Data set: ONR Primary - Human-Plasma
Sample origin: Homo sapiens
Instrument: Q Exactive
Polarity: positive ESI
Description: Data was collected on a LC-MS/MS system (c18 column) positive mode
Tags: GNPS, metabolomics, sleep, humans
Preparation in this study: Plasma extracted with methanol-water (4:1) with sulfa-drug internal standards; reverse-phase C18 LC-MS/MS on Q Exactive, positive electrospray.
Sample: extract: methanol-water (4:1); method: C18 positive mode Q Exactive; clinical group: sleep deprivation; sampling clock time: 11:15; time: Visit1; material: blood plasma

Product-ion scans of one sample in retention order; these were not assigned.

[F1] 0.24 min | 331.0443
```text
pk 56.965 430
pk 80.948 966
pk 82.945 723
pk 96.922 382
pk 199.075 302
pk 225.055 638
pk 243.065 782
pk 269.044 419
pk 287.055 999
pk 331.048 659
```

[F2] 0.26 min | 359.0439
```text
pk 62.982 94
pk 132.003 96
pk 199.990 190
pk 204.024 148
pk 255.033 80
pk 257.048 77
pk 269.048 562
pk 287.058 168
pk 301.038 128
pk 359.044 999
```

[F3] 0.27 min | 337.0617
```text
pk 132.003 185
pk 138.052 70
pk 146.019 60
pk 175.045 95
pk 203.077 148
pk 204.024 276
pk 233.051 64
pk 247.066 67
pk 279.056 168
pk 337.061 999
```

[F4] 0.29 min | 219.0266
```text
pk 62.982 88
pk 82.945 999
pk 85.028 463
pk 90.977 223
pk 98.975 242
pk 116.985 199
pk 134.997 139
pk 159.051 489
pk 162.050 84
pk 177.061 398
```

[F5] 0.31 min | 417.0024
```text
pk 80.948 80
pk 191.041 30
pk 199.990 303
pk 255.033 135
pk 269.048 56
pk 323.020 57
pk 337.035 59
pk 359.045 118
pk 381.025 999
pk 382.030 78
```

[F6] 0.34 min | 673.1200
```text
pk 199.990 63
pk 203.077 54
pk 204.024 114
pk 221.087 22
pk 279.054 41
pk 315.079 776
pk 316.083 55
pk 337.062 999
pk 338.065 50
pk 381.026 330
```

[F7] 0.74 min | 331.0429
```text
pk 56.965 419
pk 199.075 254
pk 217.086 135
pk 225.055 605
pk 243.065 579
pk 261.075 155
pk 269.044 365
pk 287.055 999
pk 305.065 382
pk 331.047 564
```

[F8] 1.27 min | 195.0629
```text
pk 58.066 295
pk 71.952 90
pk 72.937 27
pk 107.049 38
pk 113.964 376
pk 131.975 162
pk 135.044 999
pk 136.047 138
pk 172.952 31
pk 195.063 36
```

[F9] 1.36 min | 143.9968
```text
pk 78.997 29
pk 84.960 999
pk 97.007 168
pk 102.013 31
pk 102.970 227
pk 120.024 420
pk 120.981 110
pk 122.019 451
```

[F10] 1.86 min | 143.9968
```text
pk 78.997 35
pk 84.960 999
pk 97.008 175
pk 98.096 27
pk 102.013 37
pk 102.970 212
pk 120.024 539
pk 120.981 114
pk 122.019 496
```

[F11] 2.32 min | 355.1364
```text
pk 71.958 63
pk 111.929 65
pk 114.863 67
pk 167.800 68
pk 190.122 599
pk 191.126 131
pk 194.216 66
pk 216.018 65
pk 340.778 67
pk 355.136 999
```

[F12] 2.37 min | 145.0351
```text
pk 84.960 107
pk 97.008 108
pk 102.970 24
pk 122.019 999
```

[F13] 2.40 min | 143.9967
```text
pk 78.997 43
pk 84.960 999
pk 97.008 285
pk 102.013 48
pk 102.970 263
pk 120.023 750
pk 120.981 114
pk 122.019 771
```

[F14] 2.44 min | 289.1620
```text
pk 58.935 47
pk 69.042 49
pk 90.977 320
pk 111.045 78
pk 129.054 104
pk 138.002 47
pk 289.161 999
```

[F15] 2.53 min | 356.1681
```text
pk 98.881 40
pk 167.038 38
pk 230.268 44
pk 243.749 42
pk 356.169 999
```

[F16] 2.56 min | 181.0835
```text
pk 56.965 999
pk 97.991 288
pk 116.002 268
pk 116.972 764
pk 134.013 114
pk 139.988 88
pk 140.068 256
pk 140.951 114
pk 148.962 125
pk 181.085 93
```

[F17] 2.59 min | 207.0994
```text
pk 84.960 999
pk 102.970 208
pk 109.060 23
pk 120.981 53
pk 125.986 57
pk 143.997 272
pk 149.060 36
pk 165.112 28
pk 207.099 683
```

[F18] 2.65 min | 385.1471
```text
pk 94.104 45
pk 138.009 47
pk 220.133 321
pk 221.135 66
pk 237.898 58
pk 385.147 999
```

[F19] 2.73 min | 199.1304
```text
pk 64.094 30
pk 74.097 580
pk 91.054 78
pk 100.076 197
pk 199.130 999
```

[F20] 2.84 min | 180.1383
```text
pk 56.965 961
pk 97.991 314
pk 116.002 408
pk 116.972 158
pk 123.068 54
pk 134.012 250
pk 139.988 27
pk 140.068 61
pk 180.138 999
```

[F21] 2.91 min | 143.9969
```text
pk 60.958 49
pk 78.997 53
pk 79.018 79
pk 84.960 924
pk 88.023 54
pk 97.008 300
pk 102.970 215
pk 120.024 726
pk 120.981 123
pk 122.019 999
```

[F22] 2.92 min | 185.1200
```text
pk 84.960 999
pk 102.970 246
pk 120.980 77
pk 143.997 182
pk 154.075 67
pk 162.007 158
```

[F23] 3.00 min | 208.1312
```text
pk 84.960 999
pk 102.970 235
pk 120.981 82
pk 125.986 137
pk 143.997 308
pk 149.059 88
pk 162.008 33
pk 202.978 21
pk 208.132 241
```

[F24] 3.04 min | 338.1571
```text
pk 81.071 27
pk 92.859 21
pk 149.875 26
pk 302.952 23
pk 338.157 999
```

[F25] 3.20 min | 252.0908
```text
pk 61.894 57
pk 76.076 65
pk 229.075 999
pk 247.085 243
```

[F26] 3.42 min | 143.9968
```text
pk 60.958 82
pk 79.018 108
pk 84.960 858
pk 88.023 73
pk 97.008 281
pk 102.013 26
pk 102.970 261
pk 120.024 651
pk 120.981 81
pk 122.019 999
```

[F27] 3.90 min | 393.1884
```text
pk 60.063 55
pk 62.906 67
pk 276.201 80
pk 393.190 999
```

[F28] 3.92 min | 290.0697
```text
pk 55.059 33
pk 56.965 156
pk 85.028 65
pk 105.936 31
pk 252.031 43
pk 257.855 33
pk 267.054 999
pk 268.056 52
pk 285.064 705
```

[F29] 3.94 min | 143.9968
```text
pk 60.958 82
pk 79.018 107
pk 84.960 784
pk 88.023 67
pk 97.008 239
pk 102.970 198
pk 120.024 503
pk 120.981 68
pk 121.966 29
pk 122.019 999
```

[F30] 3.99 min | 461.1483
```text
pk 82.945 49
pk 112.991 72
pk 131.002 70
pk 149.013 47
pk 225.042 74
pk 243.201 37
pk 285.080 47
pk 341.106 413
pk 415.143 999
pk 416.143 110
```

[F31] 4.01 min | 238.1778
```text
pk 69.045 205
pk 167.120 33
pk 193.123 178
pk 221.118 38
pk 238.178 999
```

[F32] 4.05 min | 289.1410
```text
pk 54.085 37
pk 90.977 560
pk 141.826 51
pk 175.076 57
pk 220.934 195
pk 224.896 52
pk 268.014 53
pk 289.140 999
```

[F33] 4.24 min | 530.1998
```text
pk 154.932 96
pk 172.943 371
pk 190.953 291
pk 195.958 294
pk 213.971 201
pk 345.173 59
pk 354.433 59
pk 412.243 62
pk 425.130 273
pk 443.141 999
```

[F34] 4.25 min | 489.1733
```text
pk 154.932 44
pk 172.943 200
pk 190.953 202
pk 195.958 41
pk 327.163 154
pk 363.183 70
pk 407.119 74
pk 425.131 429
pk 443.141 999
pk 444.144 75
```

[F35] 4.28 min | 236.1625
```text
pk 93.070 65
pk 121.101 81
pk 180.103 49
pk 218.190 999
pk 236.162 409
```

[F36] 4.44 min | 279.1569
```text
pk 80.948 241
pk 149.022 90
pk 181.221 65
pk 204.043 64
pk 220.944 51
pk 279.156 999
```

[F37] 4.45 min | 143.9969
```text
pk 60.958 98
pk 70.013 78
pk 79.018 525
pk 84.960 684
pk 88.023 347
pk 97.008 244
pk 102.970 161
pk 120.024 447
pk 121.966 403
pk 122.019 999
```

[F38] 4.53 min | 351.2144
```text
pk 269.108 70
pk 287.116 357
pk 305.127 364
pk 351.215 999
```

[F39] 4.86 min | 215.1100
```text
pk 78.027 59
pk 84.960 74
pk 133.927 145
pk 141.001 80
pk 143.030 69
pk 149.940 105
pk 151.938 677
pk 169.101 67
pk 200.083 108
pk 215.107 999
```

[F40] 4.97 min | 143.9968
```text
pk 60.958 113
pk 62.929 202
pk 79.018 628
pk 84.960 662
pk 88.023 463
pk 97.007 127
pk 102.970 152
pk 120.023 315
pk 121.966 999
pk 122.019 946
```

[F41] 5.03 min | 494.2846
```text
pk 72.011 55
pk 75.105 49
pk 156.115 53
pk 196.164 59
pk 330.280 102
pk 494.284 999
```

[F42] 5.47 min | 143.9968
```text
pk 62.929 151
pk 70.013 102
pk 79.018 744
pk 84.960 546
pk 88.023 670
pk 102.970 179
pk 103.956 95
pk 120.023 222
pk 121.966 999
pk 122.019 629
```

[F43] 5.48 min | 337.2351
```text
pk 70.011 50
pk 91.010 53
pk 92.929 53
pk 95.903 55
pk 175.089 61
pk 242.076 65
pk 262.710 57
pk 268.217 70
pk 309.668 60
pk 337.233 999
```

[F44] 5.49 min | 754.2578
```text
pk 223.137 74
pk 224.741 74
pk 286.128 124
pk 299.138 999
pk 361.893 78
pk 368.275 77
pk 381.352 74
pk 450.112 102
```

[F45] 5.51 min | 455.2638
```text
pk 64.010 56
pk 73.969 61
pk 101.060 999
pk 165.092 75
pk 193.122 649
pk 291.195 307
pk 291.229 102
pk 439.806 73
```

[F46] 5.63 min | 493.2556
```text
pk 52.240 49
pk 79.252 73
pk 96.382 62
pk 103.602 63
pk 132.387 64
pk 135.080 999
pk 172.419 81
pk 209.116 120
pk 304.459 71
```

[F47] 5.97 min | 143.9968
```text
pk 56.965 123
pk 60.958 105
pk 62.929 104
pk 70.013 111
pk 79.018 999
pk 84.960 464
pk 88.023 584
pk 102.970 108
pk 121.966 803
pk 122.019 359
```

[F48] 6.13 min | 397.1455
```text
pk 55.935 28
pk 72.937 35
pk 119.085 37
pk 152.194 29
pk 255.048 47
pk 269.063 50
pk 351.141 34
pk 353.154 50
pk 379.315 108
pk 397.146 999
```

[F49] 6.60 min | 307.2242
```text
pk 67.055 61
pk 70.985 62
pk 81.070 89
pk 95.085 104
pk 119.085 70
pk 135.117 62
pk 155.040 56
pk 191.108 72
pk 307.225 999
```

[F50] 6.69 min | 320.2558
```text
pk 80.948 104
pk 153.850 66
pk 206.087 71
pk 320.256 999
```

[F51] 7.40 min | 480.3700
```text
pk 58.303 54
pk 68.793 52
pk 75.619 64
pk 78.491 60
pk 85.205 55
pk 98.685 62
pk 129.663 65
pk 152.718 62
pk 292.224 255
pk 480.366 999
```

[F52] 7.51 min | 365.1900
```text
pk 279.103 186
pk 281.119 351
pk 283.134 75
pk 299.131 210
pk 301.145 999
pk 302.149 61
pk 319.157 920
pk 324.158 61
pk 342.172 58
pk 347.293 187
```

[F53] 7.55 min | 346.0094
```text
pk 62.982 999
pk 70.065 37
pk 72.938 37
pk 78.996 31
pk 80.948 35
pk 112.099 330
pk 164.202 40
pk 175.216 31
pk 291.919 34
pk 302.018 135
```

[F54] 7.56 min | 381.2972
```text
pk 69.977 469
pk 112.100 999
pk 145.043 774
pk 176.056 507
pk 176.085 513
pk 212.117 550
pk 265.031 528
pk 281.317 544
pk 310.809 617
pk 359.804 562
```

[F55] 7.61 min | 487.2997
```text
pk 57.070 295
pk 221.220 25
pk 263.046 369
pk 266.865 21
pk 311.191 23
pk 319.109 503
pk 375.172 999
pk 376.176 46
pk 431.234 155
pk 451.302 213
```

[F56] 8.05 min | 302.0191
```text
pk 50.080 55
pk 70.065 171
pk 90.948 75
pk 112.100 999
pk 154.861 72
pk 177.906 83
pk 204.832 82
pk 245.119 81
```

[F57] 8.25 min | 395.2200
```text
pk 116.972 321
pk 145.016 246
pk 158.995 320
pk 173.010 493
pk 174.990 800
pk 177.005 450
pk 189.005 730
pk 313.166 441
pk 331.178 999
pk 349.188 685
```

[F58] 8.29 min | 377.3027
```text
pk 81.057 50
pk 190.771 59
pk 211.012 55
pk 313.205 345
pk 331.214 97
pk 355.849 56
pk 377.302 999
```

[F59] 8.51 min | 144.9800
```text
pk 62.929 203
pk 103.955 113
pk 120.965 28
pk 121.966 999
pk 144.982 42
```

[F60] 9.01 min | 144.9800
```text
pk 62.929 202
pk 103.955 101
pk 120.965 23
pk 121.966 999
pk 144.982 48
```

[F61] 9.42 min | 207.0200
```text
pk 115.964 999
pk 116.053 28
pk 116.972 26
pk 124.087 30
pk 133.974 312
pk 148.087 78
pk 156.990 24
pk 165.114 51
pk 165.991 27
pk 184.001 115
```

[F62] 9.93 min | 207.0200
```text
pk 115.964 999
pk 116.972 67
pk 133.974 339
pk 156.990 29
pk 165.991 64
pk 184.001 110
```

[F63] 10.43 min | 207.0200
```text
pk 115.964 999
pk 116.972 51
pk 133.975 327
pk 156.991 42
pk 165.991 57
pk 184.002 109
```

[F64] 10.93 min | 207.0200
```text
pk 115.964 999
pk 116.972 33
pk 133.974 398
pk 142.975 23
pk 156.990 35
pk 165.991 77
pk 184.001 133
```

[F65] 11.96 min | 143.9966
```text
pk 56.965 134
pk 62.929 125
pk 70.013 166
pk 79.018 999
pk 84.960 381
pk 88.023 608
pk 102.970 103
pk 120.965 188
pk 121.966 677
pk 122.019 189
```

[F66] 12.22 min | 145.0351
```text
pk 62.929 69
pk 78.997 21
pk 84.960 131
pk 97.008 97
pk 102.970 22
pk 103.956 37
pk 121.966 373
pk 122.019 999
```
